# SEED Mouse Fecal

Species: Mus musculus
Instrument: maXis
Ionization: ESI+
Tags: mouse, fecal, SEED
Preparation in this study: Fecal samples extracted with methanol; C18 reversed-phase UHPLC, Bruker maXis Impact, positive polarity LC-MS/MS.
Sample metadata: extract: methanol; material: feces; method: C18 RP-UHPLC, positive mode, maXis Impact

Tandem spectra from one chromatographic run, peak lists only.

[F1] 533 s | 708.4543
> 50 % | 708.4534
≤ 10 % | 123.0392 133.0839 137.0578 158.9648 166.0878 197.0803 211.0908 237.1096 295.1546 307.1473 329.1530 349.1706 648.7585 649.0908 649.4312 653.4225 653.7574 654.0781 659.4221 660.0821 670.4519 670.9413 705.4349 705.7717 706.1028 706.4589 706.7687

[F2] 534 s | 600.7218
> 50 % | 600.7189
≤ 10 % | 117.0893 123.0406 137.0553 158.9602 164.0781 181.0806 193.0812 197.0790 200.9512 210.0772 223.0897 236.1312 237.1051 255.1151 295.1491 329.1513 331.2087 389.2476 407.2164 523.2961 543.4250 597.3203 598.0317 598.3709 598.4421 598.7008 599.0352

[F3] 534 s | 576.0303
> 50 % | 576.0286
10–50 % | 123.0406
≤ 10 % | 138.0652 153.0506 165.0891 167.0674 177.0842 181.0826 193.0795 195.0999 197.0767 205.0824 211.0902 221.1122 237.1047 255.1158 271.1072 295.1481 321.1271 329.1539 346.7830 389.2460 405.2204 447.2961 573.3032 573.3912 573.4428 574.3629

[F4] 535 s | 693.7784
> 50 % | 693.7780
≤ 10 % | 89.0578 123.0417 133.0838 175.1301 179.1022 193.0827 213.1083 223.0895 226.9499 237.1065 251.1193 267.1171 271.1111 293.1337 295.1505 329.1537 403.1864 634.4124 634.7453 638.7520 639.3978 645.0865 690.7512 691.0854 691.4357 691.7564 692.0753

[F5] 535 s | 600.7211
> 50 % | 600.7199
≤ 10 % | 115.0745 123.0402 163.0737 181.0789 195.0945 197.0761 200.9520 209.0735 211.0914 221.1129 226.9487 235.1288 237.1076 251.1223 269.1315 295.1430 311.1432 345.1474 351.1778 505.3204 543.4304 581.3643 597.3032 597.5607 597.8831 598.0336 598.3641

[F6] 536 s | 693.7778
> 50 % | 693.7775
≤ 10 % | 175.1312 181.0829 184.8876 197.0734 223.0896 226.9450 235.1251 251.1259 265.1031 271.1122 285.1233 385.1721 419.2509 634.4144 639.0807 639.3955 690.5097 690.7442 691.0863 691.4291 691.4869 692.0767

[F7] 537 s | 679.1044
> 50 % | 679.1028
≤ 10 % | 89.0578 123.0400 133.0851 165.0879 181.0805 197.0729 200.9491 209.0758 211.0924 226.9488 237.1029 253.1030 336.9243 619.4004 624.0763 624.4119 642.4136 659.4230 676.0776 676.1673 676.4188 676.7459 677.0821 677.3412 677.4321 677.5018 677.5480

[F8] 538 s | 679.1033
> 50 % | 679.1031
≤ 10 % | 123.0407 133.0799 137.0539 158.9630 181.0814 184.8889 193.0769 195.0945 197.0775 200.9482 251.1202 265.0982 624.0756 632.3790 642.4103 665.1650 675.9202 676.0805 676.1681 676.4218 676.6840 676.7467 676.9227 677.0810 677.1570 677.4285 677.4753

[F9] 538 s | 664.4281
> 50 % | 664.4279
≤ 10 % | 123.0405 123.0785 133.0852 177.0837 181.0821 197.0747 200.9485 255.1160 279.1170 311.1427 346.7873 389.2431 505.3222 601.4695 609.3980 661.4025 661.7410 662.0739 662.4101 662.7302

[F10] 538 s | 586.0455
> 50 % | 586.0447
≤ 10 % | 123.0394 137.0545 163.0681 175.1303 177.0861 181.0819 184.8864 195.0949 197.0765 209.0736 237.1047 267.1161 299.1353 300.1366 301.1499 329.1454 505.3121 583.3675 584.3682

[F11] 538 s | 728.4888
> 50 % | 728.4877
≤ 10 % | 117.0914 679.4360 708.1166 708.4538 708.7853 724.7772 725.1112 725.4473 725.7836

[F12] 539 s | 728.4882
> 50 % | 728.4876
≤ 10 % | 708.1215 708.4510 708.7917 725.1107 725.4470
